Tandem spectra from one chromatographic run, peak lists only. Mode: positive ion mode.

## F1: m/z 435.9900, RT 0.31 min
peaks = [(104.1070, 125), (148.0605, 69), (169.9861, 92), (185.9601, 1000), (310.9642, 182)]

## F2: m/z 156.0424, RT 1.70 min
peaks = [(72.9375, 782), (74.0967, 90), (90.9478, 319), (108.9584, 61), (113.9639, 1000), (114.9659, 51), (115.9641, 54), (130.0631, 62), (131.9745, 584), (132.9593, 60), (156.0424, 527)]

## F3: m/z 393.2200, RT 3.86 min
peaks = [(357.2035, 18), (375.2147, 277), (376.2177, 27), (393.2252, 1000)]

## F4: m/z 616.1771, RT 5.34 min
peaks = [(86.0965, 20), (498.1508, 145), (499.1536, 21), (557.1644, 485), (558.1679, 73), (616.1779, 1000)]

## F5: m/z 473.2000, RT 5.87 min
peaks = [(80.0968, 41), (154.9418, 98), (172.9520, 486), (190.9617, 66), (200.2411, 40), (210.9677, 167), (228.9786, 276), (258.0212, 42), (268.9106, 38), (310.7866, 42), (319.1937, 311), (322.2463, 43), (337.2043, 444), (399.1663, 56), (440.9489, 44), (443.2088, 42), (455.1865, 275), (473.1985, 1000)]

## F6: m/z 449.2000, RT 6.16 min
peaks = [(154.9418, 284), (172.9526, 885), (190.9633, 286), (210.9682, 340), (228.9789, 456), (246.9888, 73), (256.8055, 49), (278.2011, 42), (449.1982, 1000)]

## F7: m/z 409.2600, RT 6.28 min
peaks = [(52.8972, 55), (112.9997, 266), (122.1366, 56), (133.0383, 53), (169.0262, 141), (213.7617, 59), (244.2099, 62), (289.1472, 61), (327.1602, 94), (341.2064, 63), (362.2903, 60), (409.2566, 1000)]

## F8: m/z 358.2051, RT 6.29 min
peaks = [(317.1788, 390), (335.1894, 1000), (336.1931, 91), (353.2002, 166), (358.2063, 50)]

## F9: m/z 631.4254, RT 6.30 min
peaks = [(317.1786, 346), (335.1892, 1000), (336.1915, 57), (353.2005, 193), (358.2038, 45)]

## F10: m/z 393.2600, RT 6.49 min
peaks = [(53.9972, 55), (121.9664, 51), (149.0235, 78), (210.9329, 61), (313.1497, 58), (335.1664, 349), (351.1597, 88), (353.1773, 235), (377.6862, 66), (393.2610, 1000)]

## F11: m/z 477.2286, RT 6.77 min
peaks = [(136.9314, 50), (154.9416, 313), (172.9525, 862), (190.9630, 297), (210.9676, 319), (228.9784, 464), (246.9897, 55), (341.2382, 41), (421.2042, 50), (459.2183, 100), (477.2297, 1000)]

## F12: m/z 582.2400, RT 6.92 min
peaks = [(52.9575, 50), (52.9912, 53), (106.0503, 58), (136.9340, 61), (185.9467, 104), (203.9564, 69), (229.9361, 305), (241.9733, 141), (283.9622, 62), (285.9625, 1000), (320.1339, 61), (364.8748, 67), (378.0261, 73), (566.7475, 79)]

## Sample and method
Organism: Mus musculus
Instrument: Q Exactive
Study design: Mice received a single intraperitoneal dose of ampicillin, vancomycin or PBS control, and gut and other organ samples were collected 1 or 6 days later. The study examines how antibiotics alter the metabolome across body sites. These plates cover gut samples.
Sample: material: ileum; method: reverse phase C18, positive ESI, Q Exactive; extract: methanol-water (1:1)
Title: ABX 3D Mouse Plates 1-16
